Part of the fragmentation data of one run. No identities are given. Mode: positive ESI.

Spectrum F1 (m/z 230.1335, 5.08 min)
#m/e	norm. int.
71.050	139
93.070	305
97.027	111
97.064	213
99.044	916
105.070	165
107.083	379
121.064	247
121.102	223
135.078	123
149.096	999
167.110	148
177.096	172
195.107	270

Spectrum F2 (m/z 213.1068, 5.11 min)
#m/e	norm. int.
71.049	331
77.039	200
79.054	358
91.055	346
93.070	999
97.064	165
99.045	843
105.072	131
107.086	887
121.066	490
121.103	458
131.082	189
149.097	648
150.095	131

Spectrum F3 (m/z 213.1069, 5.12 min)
#m/e	norm. int.
71.049	280
77.038	131
79.053	163
91.053	265
93.069	676
97.067	159
99.043	898
105.072	147
107.052	133
107.084	999
121.065	490
121.099	302
131.086	117
149.096	684

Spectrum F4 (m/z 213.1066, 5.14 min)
#m/e	norm. int.
71.049	336
79.053	213
91.054	264
93.070	774
97.066	183
99.044	889
105.070	326
107.049	145
107.086	999
121.062	574
121.101	300
122.073	85
131.084	104
149.095	807

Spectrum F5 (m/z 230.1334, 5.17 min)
#m/e	norm. int.
71.049	150
93.070	209
97.065	202
99.045	999
105.071	156
107.050	79
107.085	345
121.064	262
121.100	290
149.095	995
150.098	106
167.106	180
177.093	134
195.100	244

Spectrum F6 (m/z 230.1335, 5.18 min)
#m/e	norm. int.
71.049	175
93.070	344
97.065	234
99.044	855
105.070	181
107.048	117
107.085	526
121.065	349
121.101	263
131.086	105
149.096	999
167.107	194
177.094	110
195.104	251

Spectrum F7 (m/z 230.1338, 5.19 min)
#m/e	norm. int.
71.051	82
93.069	260
97.065	153
99.044	891
105.068	115
107.085	364
121.066	152
121.100	253
131.088	94
149.097	999
150.100	91
167.106	219
177.091	123
195.101	242

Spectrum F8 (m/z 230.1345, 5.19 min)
#m/e	norm. int.
71.049	97
93.070	320
97.065	214
99.044	999
105.070	104
107.048	74
107.087	326
121.064	259
121.102	273
149.096	731
150.099	134
167.107	193
177.091	129
195.102	292

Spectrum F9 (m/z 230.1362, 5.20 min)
#m/e	norm. int.
71.048	114
93.069	261
97.065	155
99.045	999
105.070	142
107.050	95
107.086	330
121.066	206
121.101	240
149.096	918
150.097	76
167.107	182
177.091	149
195.100	228

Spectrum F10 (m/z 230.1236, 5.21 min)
#m/e	norm. int.
71.049	205
93.070	325
97.064	323
99.044	999
105.069	187
107.048	125
107.086	399
121.063	234
121.101	244
149.096	789
150.099	93
167.107	138
177.091	151
195.103	271

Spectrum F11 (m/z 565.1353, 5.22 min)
#m/e	norm. int.
379.077	519
397.094	573
409.091	759
427.101	588
445.115	869
451.103	404
457.110	457
469.114	756
493.107	489
499.125	558
511.123	800
529.131	999
530.143	430
547.135	678

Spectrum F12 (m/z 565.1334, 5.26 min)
#m/e	norm. int.
379.078	387
397.085	996
409.090	623
427.103	492
445.110	750
446.109	395
451.098	368
457.107	424
469.116	632
481.111	437
499.130	385
511.126	679
529.135	999
547.145	639

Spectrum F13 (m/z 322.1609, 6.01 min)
#m/e	norm. int.
69.032	83
85.027	75
85.065	97
97.030	77
126.054	76
131.086	130
145.029	142
149.095	146
149.122	91
159.083	123
163.039	999
177.091	253
195.108	79
304.148	108

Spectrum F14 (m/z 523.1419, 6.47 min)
#m/e	norm. int.
317.065	31
361.093	999
362.096	223
363.069	101
364.112	38

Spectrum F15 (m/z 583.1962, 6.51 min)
#m/e	norm. int.
175.037	84
177.060	42
179.066	56
197.085	38
207.064	999
208.064	155
351.112	56
352.118	34
357.131	45
369.136	119
370.124	40

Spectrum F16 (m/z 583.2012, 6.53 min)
#m/e	norm. int.
179.074	38
197.076	38
207.064	999
208.070	114
351.107	51
369.120	105
370.119	48

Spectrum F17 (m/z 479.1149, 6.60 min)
#m/e	norm. int.
85.028	124
97.029	37
127.037	36
317.066	999
318.067	174

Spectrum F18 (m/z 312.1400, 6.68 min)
#m/e	norm. int.
79.055	197
93.068	150
97.030	257
119.085	179
121.064	191
121.101	106
125.058	182
147.082	121
167.070	999
181.051	522
182.054	127
231.098	104
241.086	112
259.097	329

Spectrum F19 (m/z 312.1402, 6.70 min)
#m/e	norm. int.
79.055	108
91.055	96
93.071	168
97.027	208
119.086	223
121.065	129
125.059	107
147.080	132
167.071	999
181.051	333
213.092	96
241.083	149
259.098	170
260.104	95

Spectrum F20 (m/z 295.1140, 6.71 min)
#m/e	norm. int.
79.054	599
91.054	461
93.068	322
97.030	859
119.085	550
121.065	508
125.059	496
147.080	909
167.071	999
175.074	469
185.097	290
213.091	474
241.084	284
259.099	488

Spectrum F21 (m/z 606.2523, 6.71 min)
#m/e	norm. int.
167.071	633
168.070	47
181.053	40
277.107	790
278.112	167
279.123	61
293.102	266
294.105	56
295.116	914
296.123	157
297.125	51
311.112	60
312.144	999
313.145	267

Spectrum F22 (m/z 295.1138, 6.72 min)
#m/e	norm. int.
79.054	575
91.054	452
93.070	318
97.028	867
109.100	518
119.086	621
121.065	560
125.060	482
147.081	846
167.071	999
175.077	315
185.095	420
213.090	393
259.096	462

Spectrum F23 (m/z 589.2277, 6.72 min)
#m/e	norm. int.
167.071	999
168.075	97
259.091	37
277.107	422
278.111	61
295.115	102

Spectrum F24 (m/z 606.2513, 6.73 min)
#m/e	norm. int.
167.071	697
181.052	96
277.107	883
278.108	198
293.100	357
294.116	32
295.119	908
296.120	165
311.113	71
312.146	999
313.143	186
314.153	55

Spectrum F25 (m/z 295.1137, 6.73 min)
#m/e	norm. int.
79.054	454
91.054	425
93.070	349
97.029	723
109.102	293
119.085	426
121.065	398
125.058	472
147.079	616
149.059	248
167.072	999
175.076	278
213.091	302
259.100	316

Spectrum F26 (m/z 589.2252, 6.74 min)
#m/e	norm. int.
167.070	999
168.073	150
277.106	450
278.113	62
295.118	113

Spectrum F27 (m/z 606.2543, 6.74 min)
#m/e	norm. int.
167.071	803
168.074	62
181.053	64
277.108	941
278.115	123
293.101	307
294.103	42
295.119	934
296.121	190
311.120	41
312.144	999
313.152	248
314.152	35
486.695	31

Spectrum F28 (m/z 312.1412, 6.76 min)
#m/e	norm. int.
79.053	144
93.071	97
97.028	117
121.065	170
125.059	132
147.082	81
149.063	91
167.071	999
168.071	87
181.051	599
213.090	95
231.098	85
241.090	81
259.100	181

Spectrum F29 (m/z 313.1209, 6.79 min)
#m/e	norm. int.
79.053	135
99.045	100
121.029	121
121.062	123
121.099	117
125.058	128
147.078	99
167.071	699
181.050	999
185.096	94
213.092	109
219.064	99
231.105	168
259.096	235

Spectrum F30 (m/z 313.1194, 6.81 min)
#m/e	norm. int.
93.069	134
97.027	122
99.043	158
109.102	102
121.029	99
121.064	235
167.071	852
181.049	999
182.053	118
185.095	113
203.104	144
213.090	151
231.098	155
259.095	396

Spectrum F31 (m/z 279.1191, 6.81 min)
#m/e	norm. int.
85.029	117
91.054	71
93.069	61
95.013	999
96.016	127
99.041	126
107.084	63
113.026	101
119.084	61
121.063	90
135.078	72
147.079	100
165.092	56
214.091	69

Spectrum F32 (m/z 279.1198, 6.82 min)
#m/e	norm. int.
83.049	67
93.068	128
95.013	999
96.015	117
99.045	92
107.085	121
111.010	70
113.025	113
114.026	84
121.062	81
135.080	78
147.083	168
148.085	68
149.061	67

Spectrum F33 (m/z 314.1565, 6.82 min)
#m/e	norm. int.
93.069	222
99.044	124
121.028	133
121.063	160
149.095	140
167.068	849
168.073	120
181.049	999
182.054	126
189.049	109
215.105	103
231.104	141
243.105	110
259.095	396

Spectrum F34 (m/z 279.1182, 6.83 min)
#m/e	norm. int.
85.028	70
93.071	176
95.012	999
96.018	115
99.045	124
107.088	93
111.008	62
113.026	81
121.064	98
135.080	69
147.079	121
149.060	77
149.095	110
213.091	61

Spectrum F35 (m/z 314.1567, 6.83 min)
#m/e	norm. int.
93.069	181
99.044	210
121.028	93
121.067	173
121.102	94
125.061	169
149.097	147
167.070	999
168.071	153
181.050	640
215.108	116
233.115	101
243.096	164
259.094	154

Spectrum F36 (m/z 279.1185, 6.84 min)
#m/e	norm. int.
85.028	79
93.071	118
95.013	999
96.016	130
99.043	154
111.010	112
113.022	147
121.064	100
121.101	84
135.081	68
137.024	88
147.081	147
149.096	111
165.090	54

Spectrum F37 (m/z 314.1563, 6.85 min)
#m/e	norm. int.
79.056	131
93.071	157
99.043	249
121.063	137
125.058	100
135.078	77
149.095	179
167.069	999
168.077	89
181.049	421
215.109	154
233.117	98
243.103	150
261.109	87

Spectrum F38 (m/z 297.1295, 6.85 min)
#m/e	norm. int.
79.054	400
93.071	717
99.044	999
107.085	327
111.007	306
121.065	593
121.100	375
125.060	241
149.061	189
149.096	630
167.070	771
187.109	259
215.106	265
243.100	229

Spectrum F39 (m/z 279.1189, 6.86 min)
#m/e	norm. int.
91.054	64
93.071	183
95.013	999
96.016	128
99.044	143
107.085	106
111.007	179
113.023	185
121.066	122
121.100	87
137.023	91
147.079	92
149.062	98
149.096	151

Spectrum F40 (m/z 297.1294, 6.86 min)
#m/e	norm. int.
79.054	296
93.071	644
99.045	786
107.085	335
111.006	300
121.065	552
121.100	287
125.059	280
149.061	179
149.096	721
167.071	999
187.109	205
215.108	254
243.105	236

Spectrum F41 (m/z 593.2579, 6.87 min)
#m/e	norm. int.
167.070	999
168.072	93
207.067	30
277.108	154
278.111	73
279.123	411
280.126	70
297.135	110

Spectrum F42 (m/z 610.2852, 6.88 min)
#m/e	norm. int.
167.069	513
277.104	165
279.123	989
280.129	128
295.122	191
296.124	63
297.133	742
298.140	142
301.069	89
312.148	120
314.159	999
315.085	311
315.165	202
463.122	56

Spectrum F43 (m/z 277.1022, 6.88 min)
#m/e	norm. int.
91.054	74
93.070	114
95.013	999
96.017	81
97.029	73
99.044	72
111.009	118
113.024	179
119.085	77
121.065	90
137.024	96
147.080	206
149.062	73
213.092	99

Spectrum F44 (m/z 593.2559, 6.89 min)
#m/e	norm. int.
167.070	999
168.075	106
207.067	46
277.107	400
278.108	146
279.125	332
280.121	64
295.117	59
297.131	123

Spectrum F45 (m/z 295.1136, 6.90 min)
#m/e	norm. int.
91.055	511
93.070	999
97.028	963
99.045	758
111.007	508
119.084	912
121.063	587
147.082	881
149.096	501
167.071	848
175.076	489
185.095	481
213.090	462
259.097	956

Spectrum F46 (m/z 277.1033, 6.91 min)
#m/e	norm. int.
91.056	122
93.070	151
95.013	999
97.029	276
105.070	156
111.008	386
113.024	138
119.085	188
147.080	369
175.077	159
185.098	127
195.082	115
213.091	271
259.095	163

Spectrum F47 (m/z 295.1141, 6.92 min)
#m/e	norm. int.
91.055	425
93.070	400
97.029	741
109.102	392
111.007	535
119.086	674
147.080	999
149.095	377
165.089	319
175.076	417
185.096	439
213.092	574
241.086	331
259.097	673

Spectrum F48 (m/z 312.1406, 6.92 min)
#m/e	norm. int.
97.030	229
109.100	148
119.085	237
147.081	265
165.091	228
167.072	409
175.074	270
193.086	183
213.090	348
231.101	306
241.087	362
259.098	999
260.099	173
277.107	298

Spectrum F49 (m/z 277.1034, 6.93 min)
#m/e	norm. int.
91.054	183
93.069	134
95.013	999
97.030	268
105.069	226
111.008	511
119.086	313
133.065	111
134.071	135
147.080	400
175.073	265
185.098	245
213.092	244
259.098	240

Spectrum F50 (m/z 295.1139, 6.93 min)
#m/e	norm. int.
91.055	453
93.069	327
97.028	940
105.069	288
109.101	319
111.007	423
119.085	525
147.080	999
175.076	439
185.096	420
213.091	546
231.104	301
241.085	370
259.096	756

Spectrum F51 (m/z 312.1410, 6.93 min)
#m/e	norm. int.
97.029	187
119.087	126
147.080	228
165.091	243
167.069	213
175.074	276
185.095	126
193.086	148
213.092	204
231.105	151
241.085	259
259.097	999
260.099	154
277.106	190

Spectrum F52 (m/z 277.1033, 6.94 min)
#m/e	norm. int.
91.054	196
95.014	999
97.029	466
105.070	286
109.100	147
111.008	633
119.084	317
133.064	137
147.081	463
175.075	229
185.094	311
195.080	155
213.092	325
259.097	226

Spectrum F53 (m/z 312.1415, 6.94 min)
#m/e	norm. int.
97.029	294
119.084	220
147.079	342
165.052	166
165.090	246
167.071	225
175.077	196
193.086	190
213.093	392
231.099	209
241.085	340
259.097	999
260.098	218
277.107	226

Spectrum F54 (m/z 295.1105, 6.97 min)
#m/e	norm. int.
91.053	455
93.070	226
97.028	907
105.069	231
109.102	380
111.007	531
119.086	588
147.081	713
165.091	276
175.073	413
185.096	549
213.090	639
241.090	211
259.098	999

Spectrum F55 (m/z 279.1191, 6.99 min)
#m/e	norm. int.
91.054	172
93.070	403
95.013	999
96.015	213
99.044	221
107.085	362
111.007	847
121.063	234
147.080	178
149.095	290
187.113	147
213.093	146
215.108	149
243.100	176

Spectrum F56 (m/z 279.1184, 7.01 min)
#m/e	norm. int.
93.069	330
95.012	655
99.045	252
105.072	115
107.085	428
111.007	999
121.065	154
147.083	118
149.096	264
169.102	134
175.076	115
177.089	151
215.109	171
243.102	284

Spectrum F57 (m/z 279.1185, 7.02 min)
#m/e	norm. int.
93.070	348
95.014	356
99.044	239
105.068	129
107.086	470
111.008	999
121.065	121
121.098	199
131.086	161
135.078	133
149.096	325
169.099	131
215.105	277
243.101	208

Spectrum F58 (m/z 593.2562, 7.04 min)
#m/e	norm. int.
215.105	48
243.104	52
261.111	80
279.122	999
280.124	144
281.136	34
297.135	174
298.136	51

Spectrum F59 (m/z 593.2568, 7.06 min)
#m/e	norm. int.
243.100	57
261.110	62
279.122	999
280.127	198
281.130	33
297.133	183
298.134	38

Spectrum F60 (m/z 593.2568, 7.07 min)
#m/e	norm. int.
215.107	35
243.101	60
261.110	72
279.122	999
280.126	153
297.133	202
298.135	36

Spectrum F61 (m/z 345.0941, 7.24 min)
#m/e	norm. int.
95.094	53
284.073	101
329.069	226
330.073	226
345.097	999

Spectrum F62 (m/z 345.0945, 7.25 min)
#m/e	norm. int.
159.075	40
162.081	55
163.065	43
284.067	69
300.124	40
301.071	54
315.053	53
328.704	42
329.062	231
330.070	233
331.083	55
345.099	999

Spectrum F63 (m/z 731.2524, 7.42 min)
#m/e	norm. int.
149.095	217
207.065	433
409.087	254
427.103	999
428.104	235
445.106	200
629.203	160
659.224	302
677.226	253
695.234	478
696.240	175
713.237	461
714.259	234
731.252	908

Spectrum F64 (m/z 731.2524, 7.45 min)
#m/e	norm. int.
149.096	211
207.068	225
409.096	260
427.108	999
428.110	220
445.107	251
659.213	295
677.218	289
678.207	144
695.231	465
696.228	300
713.241	606
714.270	257
731.249	907

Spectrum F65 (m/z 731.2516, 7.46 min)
#m/e	norm. int.
149.097	142
409.092	288
427.105	999
428.114	227
445.109	351
446.116	147
659.200	195
660.217	150
677.226	287
695.233	440
696.238	282
713.244	521
714.254	280
731.255	884

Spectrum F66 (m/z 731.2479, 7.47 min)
#m/e	norm. int.
149.096	123
207.065	162
409.096	169
427.105	999
428.103	215
445.112	296
623.214	144
659.226	173
677.223	174
695.242	339
696.237	190
713.241	458
714.253	156
731.254	685

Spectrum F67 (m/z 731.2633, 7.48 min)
#m/e	norm. int.
149.098	213
355.086	121
409.087	230
427.103	999
428.125	141
445.116	230
623.250	109
641.214	155
659.215	118
677.219	359
695.232	397
696.230	122
713.239	461
714.243	234

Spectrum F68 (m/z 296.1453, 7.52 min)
#m/e	norm. int.
95.014	207
97.028	164
125.060	188
167.072	520
169.100	429
171.111	105
181.101	100
197.098	570
199.109	137
215.106	365
225.091	340
243.100	999
244.103	133
261.116	201

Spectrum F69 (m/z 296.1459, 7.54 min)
#m/e	norm. int.
95.014	495
97.026	107
125.058	137
143.081	144
149.056	102
167.071	397
169.101	223
187.109	128
197.097	416
215.107	289
225.092	304
243.102	999
244.113	95
261.108	141

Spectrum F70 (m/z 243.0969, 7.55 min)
#m/e	norm. int.
91.052	66
95.013	999
105.070	206
119.082	133
131.084	50
144.091	81
147.081	81
154.077	88
169.102	71
173.093	52
175.078	101
182.075	89
215.113	48
225.094	92

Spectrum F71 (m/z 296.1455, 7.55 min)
#m/e	norm. int.
93.068	87
95.014	783
105.070	102
133.065	107
147.080	86
167.069	256
169.101	183
175.080	107
197.096	341
215.108	184
225.091	217
243.102	999
244.108	176
261.115	108

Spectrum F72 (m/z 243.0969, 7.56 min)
#m/e	norm. int.
91.055	34
95.012	999
96.018	36
105.069	139
119.086	86
133.067	58
141.073	40
147.079	127
169.101	39
175.078	55
179.086	43
197.092	69
210.064	44
225.098	43

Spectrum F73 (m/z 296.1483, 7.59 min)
#m/e	norm. int.
95.013	999
97.026	83
105.068	88
131.087	70
133.064	75
135.082	60
151.036	62
151.079	72
163.075	63
175.080	148
215.112	116
225.093	90
243.101	544
244.109	99

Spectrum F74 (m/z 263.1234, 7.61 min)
#m/e	norm. int.
95.013	999
96.016	72
105.070	46
107.086	161
135.080	105
147.080	31

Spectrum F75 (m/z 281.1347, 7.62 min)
#m/e	norm. int.
95.013	999
96.017	58
105.070	43
107.086	183
135.080	124
147.080	31
199.109	44
227.112	35
243.103	43

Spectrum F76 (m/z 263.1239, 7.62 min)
#m/e	norm. int.
95.013	999
96.016	68
105.069	41
107.085	202
135.081	126

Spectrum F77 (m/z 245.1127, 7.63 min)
#m/e	norm. int.
79.055	66
93.069	73
95.013	999
96.016	95
105.070	143
107.085	70
119.085	61
123.045	56
129.068	54
131.083	51
135.081	168
147.083	80
159.081	50
171.080	89

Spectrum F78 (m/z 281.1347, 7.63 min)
#m/e	norm. int.
95.013	999
96.016	77
99.044	35
105.069	35
107.086	233
135.080	145
147.081	37
151.040	32
199.112	50
227.107	32

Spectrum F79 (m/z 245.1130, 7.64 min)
#m/e	norm. int.
79.053	77
91.054	66
93.069	57
95.012	999
96.016	100
105.070	97
107.087	54
119.084	50
129.070	55
135.080	176
143.087	76
147.082	55
151.043	60
199.111	54

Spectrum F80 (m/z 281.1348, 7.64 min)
#m/e	norm. int.
93.070	42
95.013	999
96.016	50
99.043	42
105.070	32
107.085	258
135.081	158
147.081	32
149.096	31
151.038	43
199.111	57
217.124	34
227.106	31

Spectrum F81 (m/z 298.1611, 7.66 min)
#m/e	norm. int.
95.013	999
99.045	85
107.087	236
123.111	67
135.080	252
149.096	98
151.039	118
167.073	74
199.113	186
217.123	258
227.108	159
243.111	86
245.116	265
263.130	123

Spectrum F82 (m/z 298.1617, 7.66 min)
#m/e	norm. int.
95.013	999
99.043	96
107.086	303
135.081	372
151.038	87
165.090	104
167.071	106
199.114	196
203.104	88
217.122	345
227.105	170
245.119	309
246.120	103
263.126	196

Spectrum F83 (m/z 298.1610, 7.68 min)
#m/e	norm. int.
95.013	999
96.017	63
107.085	286
123.044	70
135.081	286
151.040	102
167.072	129
199.113	188
217.120	261
227.107	131
243.106	61
245.115	244
246.121	86
263.128	124

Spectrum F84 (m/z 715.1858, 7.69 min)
#m/e	norm. int.
135.093	39
207.064	488
208.066	94
248.126	41
347.077	999
348.085	161
369.113	42
369.160	42
715.194	93

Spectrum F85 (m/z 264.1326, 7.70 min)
#m/e	norm. int.
91.055	33
93.070	36
95.013	999
96.017	58
107.086	257
135.080	150
151.039	35
199.112	36

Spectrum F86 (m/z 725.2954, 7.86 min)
#m/e	norm. int.
97.030	154
155.069	62
167.034	853
207.064	999
207.140	256
208.068	135
208.147	53
275.092	139
276.091	78
303.096	72
321.098	825
322.104	130
339.109	366
369.095	56

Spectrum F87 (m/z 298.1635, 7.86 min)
#m/e	norm. int.
81.070	88
95.014	999
107.088	415
133.101	85
135.079	405
147.080	119
167.069	147
177.089	83
189.085	85
199.112	172
217.123	119
227.106	125
245.127	210
263.126	290

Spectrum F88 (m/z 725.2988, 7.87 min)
#m/e	norm. int.
97.028	193
167.036	699
168.034	45
207.066	999
207.137	212
208.069	56
275.090	115
303.083	83
321.096	852
321.200	43
322.102	97
339.106	292
340.113	74
369.121	43

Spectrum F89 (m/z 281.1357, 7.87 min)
#m/e	norm. int.
81.068	58
91.054	34
93.070	44
95.013	999
96.015	75
99.044	55
107.086	241
123.044	34
135.081	199
151.038	44
171.080	38
199.115	59
217.123	37
227.105	43

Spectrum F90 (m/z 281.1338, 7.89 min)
#m/e	norm. int.
93.066	40
95.013	999
96.016	64
99.044	63
107.086	320
108.088	41
123.043	37
135.082	251
136.083	37
149.098	39
151.038	45
199.113	73
227.105	47
245.116	39

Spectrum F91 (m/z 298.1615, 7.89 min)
#m/e	norm. int.
95.013	999
107.086	393
135.081	432
149.098	141
151.042	114
167.069	304
167.099	124
171.088	99
189.092	107
199.109	247
217.122	323
227.101	186
245.118	295
263.129	160

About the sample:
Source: Eremophila anomala
Instrument: micrOTOF-Q II
Preparation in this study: Leaf material extracted (weight normalised), 50% acetonitrile extract, LC-MS/MS on micrOTOF-Q II, used for feature-based molecular networking.
Setting: eremean
Material: leaf extract
Phylogenetic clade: h10
Study: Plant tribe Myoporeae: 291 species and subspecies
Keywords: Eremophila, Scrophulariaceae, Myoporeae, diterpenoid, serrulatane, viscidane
